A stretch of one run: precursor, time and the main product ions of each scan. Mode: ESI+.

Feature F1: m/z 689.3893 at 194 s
120.0047 = 5
146.0211 = 4
183.1443 = 5
206.0813 = 10
224.0924 = 6
229.1543 = 39
230.1546 = 4
244.1294 = 5
249.1586 = 4
251.1028 = 20
263.1043 = 5
319.1679 = 8
326.2079 = 100
327.2137 = 16
328.2123 = 4
336.1922 = 21
337.1968 = 8
364.1880 = 29
365.1849 = 7
402.1972 = 4
440.2568 = 9
444.2133 = 5
447.1961 = 6
541.2632 = 9
687.3627 = 9

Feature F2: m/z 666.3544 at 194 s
116.0635 = 8
180.0998 = 64
212.1019 = 7
215.1377 = 16
217.1303 = 9
219.1513 = 8
223.1787 = 13
229.1552 = 30
230.1118 = 9
237.1188 = 7
245.1297 = 13
251.1747 = 61
252.1793 = 14
263.1408 = 10
279.1684 = 100
280.1737 = 14
307.1653 = 52
326.1475 = 8
326.2092 = 32
327.2141 = 8
340.1838 = 9
360.1991 = 13
361.1989 = 11
404.2190 = 34
405.2321 = 15
421.1922 = 8
473.2827 = 21
666.3484 = 16

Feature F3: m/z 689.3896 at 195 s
86.0897 = 11
120.0048 = 7
120.0749 = 4
136.0709 = 8
155.0799 = 6
170.0555 = 4
195.1123 = 5
206.0806 = 9
210.1233 = 8
229.1536 = 35
235.1171 = 4
244.1316 = 5
245.1189 = 7
251.1036 = 42
255.1461 = 6
263.0898 = 5
276.1601 = 6
319.1694 = 5
326.2096 = 100
327.2116 = 23
336.1945 = 25
337.2005 = 6
344.1812 = 5
364.1873 = 25
447.1959 = 5
574.3032 = 4
583.3417 = 6
687.3693 = 18

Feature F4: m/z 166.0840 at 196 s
79.0447 = 4
82.0576 = 8
83.0776 = 6
84.9518 = 11
91.0500 = 4
93.0622 = 6
102.9625 = 4
103.0483 = 8
107.0436 = 4
111.1098 = 9
112.1154 = 6
118.8835 = 6
120.0759 = 100
120.9751 = 5
121.0782 = 12
138.1246 = 26
140.0838 = 5
149.0550 = 14
166.0856 = 34

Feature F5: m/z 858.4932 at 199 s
116.0657 = 6
120.0768 = 8
171.1427 = 5
183.1488 = 10
211.1430 = 8
212.1433 = 5
215.1396 = 8
217.1323 = 27
230.1119 = 7
279.1729 = 10
308.1658 = 7
308.1963 = 5
342.1865 = 7
344.1913 = 5
360.1896 = 7
376.2254 = 12
391.2385 = 11
409.2446 = 13
410.2480 = 9
473.2780 = 100
474.2792 = 39
516.8105 = 12
519.3065 = 5
537.2961 = 9
572.3453 = 5
638.3549 = 11
639.3512 = 8
848.4409 = 6

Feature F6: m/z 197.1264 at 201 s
79.0520 = 4
89.0549 = 6
97.0814 = 5
98.0542 = 20
109.0966 = 6
121.0205 = 4
124.1013 = 8
131.9479 = 7
137.0326 = 4
141.1332 = 19
144.0335 = 6
147.1062 = 3
151.1158 = 5
152.1000 = 4
153.0609 = 4
154.0710 = 7
154.9656 = 13
155.0686 = 5
157.1568 = 5
165.0934 = 4
169.1344 = 5
170.1330 = 5
172.9730 = 3
174.9758 = 5
180.0951 = 4
194.0771 = 6
197.1282 = 100

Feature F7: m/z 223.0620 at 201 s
85.0140 = 12
99.0725 = 10
101.9336 = 14
107.0725 = 7
107.9402 = 11
107.9546 = 24
128.0182 = 15
135.0838 = 13
138.9845 = 19
154.0040 = 14
167.1147 = 11
189.0208 = 10
191.9979 = 15
192.9898 = 21
193.1008 = 17
196.9626 = 10
198.9845 = 14
207.0364 = 26
208.0295 = 14
209.0120 = 60
210.0085 = 13
211.0021 = 17
223.0617 = 100

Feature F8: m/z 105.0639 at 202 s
79.0467 = 7
90.0162 = 11
103.0446 = 7
105.0629 = 100

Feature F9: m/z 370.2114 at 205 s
86.0890 = 10
98.0369 = 6
116.0656 = 10
132.0525 = 11
135.0742 = 5
160.0466 = 11
178.0577 = 72
179.0584 = 5
179.0715 = 5
183.1456 = 26
185.1330 = 6
186.1051 = 8
188.0400 = 11
206.0534 = 34
229.1508 = 42
229.7507 = 5
230.1714 = 8
253.0863 = 5
255.1218 = 5
256.1292 = 5
273.1339 = 100
274.1342 = 22
300.1273 = 5
301.1293 = 52
312.1198 = 5
332.6783 = 6
335.0931 = 5
368.6725 = 12

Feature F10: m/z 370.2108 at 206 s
86.0917 = 10
107.0677 = 11
136.0485 = 8
136.1087 = 9
159.1146 = 10
160.9880 = 9
175.0186 = 11
178.0601 = 80
179.0556 = 9
183.1419 = 11
184.0686 = 9
206.0544 = 60
211.1414 = 11
219.1057 = 11
222.1354 = 9
228.1395 = 14
229.1514 = 54
242.1641 = 9
255.1148 = 11
273.1343 = 100
274.1423 = 12
301.1339 = 71
303.1344 = 9
305.0354 = 15
307.1263 = 11
340.6631 = 8
354.2403 = 8
358.1449 = 9

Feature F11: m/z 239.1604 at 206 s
83.0811 = 6
93.0615 = 6
95.0750 = 9
109.0662 = 13
117.0645 = 6
123.0729 = 4
126.0949 = 8
129.0169 = 5
164.9695 = 5
178.1195 = 48
181.1573 = 7
199.1736 = 6
200.9842 = 5
205.1614 = 7
212.0792 = 6
233.0680 = 6
235.0857 = 6
239.1601 = 100

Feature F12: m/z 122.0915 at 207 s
79.0404 = 8
99.9415 = 5
105.0642 = 100
106.0661 = 4
122.0931 = 18

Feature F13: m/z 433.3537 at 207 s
81.0617 = 9
83.0667 = 6
93.0656 = 6
95.0780 = 9
97.0586 = 11
97.0931 = 7
120.0762 = 7
125.0925 = 7
163.1460 = 47
175.1268 = 14
181.1562 = 56
182.1624 = 7
184.0252 = 6
199.1680 = 100
200.1714 = 8
229.1514 = 11
231.0803 = 7
237.1178 = 7
253.8083 = 7
257.0756 = 6
266.0475 = 6
273.1343 = 10
316.2267 = 9
341.1708 = 8
344.1530 = 6
358.8027 = 7
414.1562 = 6
414.2369 = 7

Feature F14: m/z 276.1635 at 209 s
91.0482 = 14
106.0854 = 22
130.9985 = 10
133.0299 = 10
150.0574 = 7
152.1375 = 10
157.0143 = 13
174.8934 = 8
195.0808 = 11
195.1139 = 10
212.2383 = 10
215.0250 = 6
230.1622 = 17
232.0212 = 14
234.1250 = 16
236.8454 = 6
254.9967 = 11
257.1717 = 15
258.1499 = 12
259.0493 = 11
274.2743 = 100

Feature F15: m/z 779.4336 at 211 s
84.0761 = 6
86.0909 = 6
152.1063 = 10
170.1162 = 7
180.0631 = 5
180.1000 = 100
182.1155 = 24
182.1485 = 5
183.1167 = 6
223.1790 = 12
245.1140 = 5
251.1742 = 73
252.1780 = 10
279.1721 = 88
280.1752 = 26
307.1650 = 37
360.1990 = 8
404.2199 = 24
455.2621 = 11
456.2676 = 7
473.2543 = 9
473.2787 = 14
501.2772 = 6
573.1860 = 6
648.3425 = 7
649.3394 = 10
664.2648 = 8
779.4329 = 53

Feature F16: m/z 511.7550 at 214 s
95.0813 = 4
107.0759 = 4
119.0819 = 4
121.0959 = 8
123.1117 = 5
142.9988 = 4
149.0266 = 4
158.9938 = 5
161.1305 = 6
163.1449 = 5
189.0118 = 7
231.0199 = 4
271.0558 = 5
279.0435 = 9
280.0588 = 7
365.0779 = 7
463.2876 = 11
481.0911 = 7
482.0919 = 6
491.2415 = 16
491.7450 = 6
491.7836 = 5
500.2455 = 100
500.7544 = 60
501.2500 = 15
501.7497 = 7
511.7598 = 5

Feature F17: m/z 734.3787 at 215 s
86.0895 = 6
91.0466 = 7
116.0690 = 11
120.0722 = 10
136.0717 = 80
137.0745 = 7
176.0697 = 5
207.0676 = 5
217.0982 = 5
217.1327 = 68
218.1328 = 7
245.1286 = 56
246.1349 = 5
263.1364 = 10
360.1942 = 100
361.1921 = 18
373.1106 = 5
472.2495 = 53
473.2498 = 14
519.1198 = 7
523.2639 = 5
591.3155 = 6
592.3157 = 5
619.3139 = 15
620.3047 = 7
685.3237 = 5
732.5716 = 6
734.3789 = 5

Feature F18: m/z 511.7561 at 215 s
86.0901 = 6
98.9705 = 6
157.1475 = 6
168.0784 = 5
173.1219 = 5
219.0166 = 13
229.1562 = 6
237.0617 = 6
262.0472 = 5
273.1371 = 6
279.0365 = 8
280.0648 = 8
287.1017 = 6
294.0221 = 7
303.0539 = 5
319.0909 = 8
347.0658 = 5
387.1694 = 6
389.1716 = 6
445.2789 = 5
481.0951 = 8
482.0896 = 6
491.2407 = 8
500.2487 = 100
500.7503 = 28
501.2513 = 9
501.2820 = 6
511.7557 = 14

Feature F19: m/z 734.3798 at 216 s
116.0639 = 26
136.0724 = 63
171.1521 = 15
207.1306 = 14
217.1338 = 36
235.1080 = 15
242.0413 = 14
243.0983 = 15
244.1581 = 16
245.1271 = 37
263.1405 = 34
269.1483 = 14
287.1896 = 14
298.0566 = 16
326.2046 = 14
341.2649 = 16
347.0817 = 14
360.1907 = 100
361.2014 = 36
372.1811 = 14
375.1907 = 20
379.1653 = 14
425.2647 = 14
448.6959 = 15
472.2438 = 34
473.2452 = 40
473.2833 = 22
527.2495 = 15

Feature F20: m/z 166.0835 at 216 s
74.9196 = 8
84.9503 = 46
93.0654 = 15
119.0478 = 5
120.0746 = 100
120.9538 = 13
121.0738 = 33
124.0242 = 15
134.0725 = 15
137.1049 = 13
139.1201 = 9
149.0574 = 14
149.1024 = 10
151.1207 = 14
166.0856 = 27

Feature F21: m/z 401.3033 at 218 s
83.0543 = 10
84.0371 = 27
101.0646 = 9
129.0616 = 45
130.0461 = 100
131.0482 = 6
147.0728 = 45
237.2240 = 13
365.2798 = 6
383.2917 = 31

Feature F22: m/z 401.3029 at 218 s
83.0522 = 5
84.0377 = 21
101.0651 = 11
129.0616 = 48
130.0457 = 100
131.0500 = 5
147.0727 = 58
219.2100 = 5
237.2212 = 16
254.2471 = 5
366.2627 = 10
383.2920 = 43
384.2968 = 5

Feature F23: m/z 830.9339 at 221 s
84.0735 = 11
86.0892 = 30
129.0968 = 24
201.1223 = 31
203.0867 = 11
205.0964 = 16
228.1676 = 17
231.0785 = 100
258.1063 = 23
274.1185 = 24
284.1601 = 15
286.1399 = 26
302.1163 = 33
304.1135 = 13
333.1937 = 41
334.1946 = 24
399.1331 = 23
417.1413 = 76
418.1390 = 13
419.1374 = 14
439.1881 = 16
530.2297 = 75
531.2263 = 13
623.3599 = 11
643.3102 = 29
660.3763 = 16
717.3953 = 21
799.4510 = 11

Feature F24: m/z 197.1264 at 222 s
82.0569 = 7
84.0733 = 7
98.0551 = 12
115.9530 = 4
124.1077 = 5
138.0945 = 8
141.1397 = 5
154.0642 = 5
164.0012 = 6
169.1205 = 4
170.9868 = 4
174.9760 = 4
178.0398 = 3
179.1220 = 6
179.1431 = 5
180.0942 = 4
197.1269 = 100

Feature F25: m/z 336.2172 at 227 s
81.0656 = 6
91.0477 = 13
118.0618 = 6
119.0436 = 12
120.0496 = 6
121.0289 = 5
123.0373 = 4
126.0508 = 5
136.0708 = 71
137.0778 = 5
155.1397 = 10
165.0538 = 15
182.0780 = 100
183.0832 = 10
331.1181 = 6

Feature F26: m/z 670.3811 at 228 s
120.0744 = 22
121.0782 = 8
167.1152 = 11
170.1185 = 13
202.9930 = 9
205.9709 = 9
217.1294 = 30
218.1392 = 18
241.0835 = 14
245.1293 = 11
268.7537 = 10
295.1665 = 80
296.1744 = 18
313.0798 = 8
376.2270 = 16
392.2180 = 52
441.2387 = 10
459.3980 = 8
473.2741 = 100
474.2758 = 62
511.2945 = 13
539.2759 = 23
540.9937 = 8
546.4504 = 10
581.9603 = 10
583.7180 = 8
667.1526 = 10
670.3838 = 10

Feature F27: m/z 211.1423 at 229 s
86.0900 = 13
95.0786 = 3
98.0522 = 3
109.0880 = 3
111.0110 = 3
113.0663 = 2
114.0853 = 3
127.0821 = 4
138.1197 = 3
139.1270 = 3
149.1750 = 2
153.0588 = 6
154.0667 = 6
156.1633 = 3
158.0074 = 3
183.1272 = 3
183.1474 = 7
184.1539 = 2
195.1077 = 3
195.7987 = 4
195.9746 = 2
209.1256 = 2
211.1415 = 100

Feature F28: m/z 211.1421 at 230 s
85.0557 = 3
86.0897 = 12
98.0554 = 6
114.0851 = 4
125.9836 = 3
138.1224 = 4
139.1251 = 2
141.0555 = 3
143.9944 = 2
155.1494 = 4
166.1210 = 3
183.1486 = 7
185.1633 = 4
194.1104 = 4
211.1442 = 100

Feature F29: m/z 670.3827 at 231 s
116.0705 = 12
141.0592 = 9
155.0753 = 9
171.1159 = 15
217.1346 = 13
245.1310 = 15
279.1696 = 16
295.1675 = 39
326.1186 = 12
326.8573 = 11
356.1870 = 9
376.2247 = 26
392.2167 = 36
393.2161 = 13
415.2244 = 10
417.1861 = 11
417.9799 = 10
440.2348 = 10
473.2764 = 100
474.2799 = 13
493.0039 = 10
511.2486 = 12
511.2946 = 20
512.2966 = 14
524.0925 = 11
561.3363 = 13
573.2571 = 11
633.9752 = 10

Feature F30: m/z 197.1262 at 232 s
74.9201 = 3
86.0913 = 3
95.0802 = 2
98.0535 = 8
101.0532 = 3
103.0480 = 3
111.0362 = 2
120.0746 = 2
129.0918 = 4
133.9614 = 3
141.1338 = 4
141.9704 = 3
143.9726 = 5
149.0072 = 4
150.0037 = 2
164.0503 = 3
169.1292 = 12
179.1398 = 4
197.1277 = 100

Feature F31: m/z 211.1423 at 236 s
86.0895 = 10
98.0541 = 10
102.9621 = 3
114.0837 = 9
139.1108 = 3
139.1263 = 3
143.9780 = 3
146.0896 = 3
153.1368 = 3
154.0691 = 14
166.1172 = 5
183.1531 = 2
186.9852 = 2
193.1226 = 2
194.8979 = 3
211.1414 = 100

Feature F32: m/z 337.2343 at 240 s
84.9523 = 12
120.0764 = 5
123.0756 = 9
127.0768 = 7
132.0979 = 10
137.0864 = 5
147.1021 = 8
153.1311 = 6
166.0847 = 8
174.9939 = 6
177.0050 = 7
186.9964 = 7
191.0122 = 8
195.1484 = 8
201.0061 = 7
206.0317 = 9
260.1268 = 6
261.0947 = 9
273.1079 = 8
280.9433 = 7
286.0692 = 6
297.1250 = 7
299.1273 = 8
311.1438 = 6
317.0994 = 6
331.1974 = 6
335.2152 = 11
337.2345 = 100

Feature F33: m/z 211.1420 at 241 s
81.0642 = 4
86.0874 = 5
97.9865 = 3
98.0543 = 3
99.0473 = 2
110.0672 = 3
114.0865 = 10
138.1202 = 4
139.1308 = 3
150.1307 = 2
154.0723 = 3
166.1215 = 2
170.9631 = 3
182.0768 = 2
183.1458 = 5
184.1375 = 3
196.1502 = 3
209.1279 = 3
211.1426 = 100

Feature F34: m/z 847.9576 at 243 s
86.0911 = 61
120.0753 = 100
147.1087 = 42
155.0690 = 19
173.1449 = 19
197.1210 = 21
215.1438 = 21
231.1158 = 21
258.1385 = 27
321.1413 = 14
345.9962 = 16
407.1366 = 16
409.1450 = 15
488.3063 = 31
489.3186 = 16
497.2296 = 16
505.1895 = 21
523.1862 = 27
524.1988 = 17
544.1920 = 19
545.3107 = 14
562.1935 = 24
580.2131 = 17
592.5627 = 19
618.2429 = 14
679.2825 = 33
681.2909 = 18
838.9700 = 46

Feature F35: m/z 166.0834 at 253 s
84.9532 = 57
97.9839 = 8
108.0413 = 6
120.0747 = 100
120.9745 = 11
121.0767 = 6
124.0841 = 12
125.9815 = 16
143.0555 = 10
143.9922 = 18
149.0575 = 9
150.1310 = 8
162.0084 = 14
166.0856 = 59

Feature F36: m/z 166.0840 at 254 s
84.9520 = 15
102.9635 = 5
103.0506 = 15
107.0420 = 7
120.0765 = 100
120.9798 = 8
123.0375 = 5
125.0646 = 9
126.0182 = 5
139.0859 = 6
143.9941 = 24
148.0704 = 6
156.9666 = 6
162.0009 = 8
166.0819 = 25

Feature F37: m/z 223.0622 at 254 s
95.0780 = 64
160.9107 = 61
160.9699 = 53
167.1021 = 81
169.0280 = 31
179.0591 = 56
192.9977 = 81
198.9682 = 31
207.0183 = 44
207.0425 = 69
208.0195 = 53
209.0135 = 100

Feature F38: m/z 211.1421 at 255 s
84.9536 = 4
86.0897 = 16
87.0957 = 6
98.0547 = 8
123.0760 = 3
125.9927 = 4
138.1303 = 6
149.0102 = 5
149.0552 = 3
154.0610 = 3
154.0719 = 4
155.1672 = 2
167.9510 = 5
183.0170 = 3
183.1463 = 15
196.9240 = 5
211.1428 = 100

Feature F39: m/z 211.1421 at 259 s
84.9519 = 2
86.0889 = 14
87.0927 = 2
98.0510 = 2
114.0851 = 2
125.0619 = 4
125.9804 = 3
138.1212 = 9
139.0210 = 2
139.9550 = 2
149.0092 = 2
149.9456 = 2
154.0701 = 7
155.1561 = 4
159.0319 = 3
164.9766 = 2
183.1091 = 2
183.1323 = 2
184.1456 = 4
184.2220 = 1
194.1158 = 4
198.0315 = 2
206.0288 = 2
211.1426 = 100

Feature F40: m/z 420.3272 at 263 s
86.0916 = 7
93.0391 = 14
110.0653 = 52
111.0694 = 20
121.0972 = 6
137.0294 = 5
149.0094 = 6
156.0749 = 38
169.0271 = 7
195.0126 = 7
201.9331 = 4
212.1420 = 4
252.7903 = 6
259.1715 = 5
267.0648 = 5
290.9703 = 7
305.0544 = 7
317.0804 = 5
319.1269 = 5
337.2173 = 5
367.0439 = 6
374.3275 = 7
377.1536 = 5
402.3186 = 5
403.2068 = 6
407.0243 = 5
409.1618 = 6
420.3262 = 100

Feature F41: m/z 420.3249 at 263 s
83.0534 = 10
84.9517 = 5
93.0381 = 10
110.0664 = 93
111.0703 = 11
156.0747 = 59
157.0699 = 8
198.9883 = 5
208.0223 = 6
211.1454 = 6
229.9973 = 5
231.9799 = 6
234.8037 = 5
272.9693 = 6
287.9897 = 4
327.1012 = 6
337.7175 = 6
338.9905 = 4
351.1480 = 4
361.1015 = 5
374.3081 = 7
375.0791 = 4
393.1451 = 4
402.3099 = 7
420.3244 = 100

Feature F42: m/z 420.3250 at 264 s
84.9518 = 6
110.0656 = 47
115.0344 = 7
145.0182 = 6
150.0628 = 6
156.0720 = 45
157.0802 = 5
165.1562 = 5
204.9947 = 5
222.0449 = 5
230.1160 = 9
251.1561 = 5
281.0430 = 5
284.1342 = 6
284.9985 = 6
294.1359 = 5
297.1805 = 6
302.9281 = 6
306.0605 = 5
337.0192 = 9
339.0675 = 7
348.9191 = 5
354.9805 = 5
355.0302 = 5
355.2656 = 5
374.3203 = 13
402.3086 = 8
420.3244 = 100

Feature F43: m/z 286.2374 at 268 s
74.9279 = 5
85.0938 = 5
86.0897 = 68
87.0945 = 4
89.0524 = 6
111.0667 = 4
132.0120 = 6
132.0980 = 100
133.1006 = 5
150.8921 = 5
155.1399 = 16
170.0083 = 4
190.0881 = 6
201.0575 = 6
209.1484 = 5
209.9606 = 6
223.1483 = 5
224.1622 = 4
230.8965 = 4
234.9966 = 4
286.2369 = 4

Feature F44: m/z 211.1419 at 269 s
84.0324 = 3
86.0868 = 17
96.0716 = 2
98.0540 = 4
102.9604 = 5
134.0047 = 4
138.1410 = 2
154.0663 = 14
165.1270 = 4
166.1229 = 4
179.0161 = 3
183.1241 = 2
183.1453 = 7
184.1508 = 6
188.9948 = 2
191.0086 = 6
204.1349 = 2
211.1425 = 100

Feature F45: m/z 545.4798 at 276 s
83.0789 = 8
95.0780 = 5
97.0945 = 7
111.1112 = 4
121.0958 = 7
125.0914 = 5
135.1122 = 9
139.1080 = 5
143.1034 = 5
149.1295 = 8
153.1235 = 5
163.1449 = 6
171.1360 = 5
185.1509 = 4
219.2099 = 25
237.2216 = 44
238.2235 = 5
255.2312 = 100
256.2349 = 19

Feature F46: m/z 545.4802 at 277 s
81.0619 = 4
83.0783 = 7
97.0586 = 4
97.0951 = 4
107.0796 = 5
121.0956 = 4
125.0908 = 5
135.1123 = 8
139.1080 = 7
149.1279 = 7
153.1240 = 5
163.1448 = 6
167.1406 = 4
219.2095 = 18
237.2209 = 39
238.2243 = 8
255.2316 = 100
256.2342 = 14

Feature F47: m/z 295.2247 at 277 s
79.0447 = 1
81.0619 = 2
83.0778 = 2
85.0928 = 2
95.0781 = 3
97.0959 = 1
99.1139 = 1
123.1157 = 3
125.0905 = 2
139.1089 = 3
143.1075 = 1
149.1250 = 2
163.1451 = 1
164.1546 = 1
167.1378 = 2
171.1321 = 1
177.1615 = 1
181.1490 = 1
185.1466 = 3
189.0022 = 1
219.2105 = 5
237.2185 = 6
238.2235 = 4
255.2294 = 13
256.2369 = 2
277.2188 = 1
293.3150 = 1
295.2249 = 100

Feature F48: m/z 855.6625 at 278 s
293.1764 = 13
311.1902 = 71
312.1931 = 10
317.2072 = 8
329.2023 = 70
330.2042 = 9
347.2118 = 65
348.2145 = 8
583.4265 = 100
584.4288 = 35
585.4333 = 8

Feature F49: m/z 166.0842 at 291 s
84.9534 = 59
102.9641 = 17
103.0484 = 8
107.0491 = 7
120.0765 = 100
121.0216 = 10
121.0782 = 17
125.9841 = 5
152.0629 = 7
153.9938 = 8
154.0506 = 8
162.0115 = 15
164.0318 = 7
166.0826 = 31

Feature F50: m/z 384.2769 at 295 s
84.0366 = 14
97.0562 = 10
130.0451 = 64
148.0573 = 100
149.0614 = 18
150.0631 = 6
152.9754 = 11
178.1627 = 8
181.9441 = 7
209.1021 = 7
211.0325 = 8
219.1221 = 11
235.8882 = 9
237.2193 = 6
245.0997 = 8
298.9565 = 12
306.8445 = 9
312.9514 = 12
316.8458 = 8
321.1790 = 7
323.7300 = 15
324.3253 = 6
325.2052 = 7
331.2156 = 7
340.0467 = 12
366.2575 = 8
368.0884 = 8
373.9843 = 10

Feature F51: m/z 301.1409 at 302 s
74.9217 = 10
86.0545 = 13
127.0343 = 9
147.0436 = 12
154.1164 = 8
184.9879 = 9
191.0743 = 9
212.9915 = 7
240.2501 = 10
244.9008 = 11
245.9038 = 15
256.1873 = 6
261.1234 = 12
275.1545 = 10
275.1963 = 15
277.0894 = 12
297.1086 = 8
301.1429 = 100

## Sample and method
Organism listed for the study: Homo sapiens
MS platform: maXis
Medium: tryptic soy broth
Material: culture supernatant
Strain: Pseudomonas sp. HPB0071
Setting: aerobic
Method: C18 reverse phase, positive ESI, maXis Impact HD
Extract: SPE, 100% methanol elution
Study: HMP cultures full set
MassIVE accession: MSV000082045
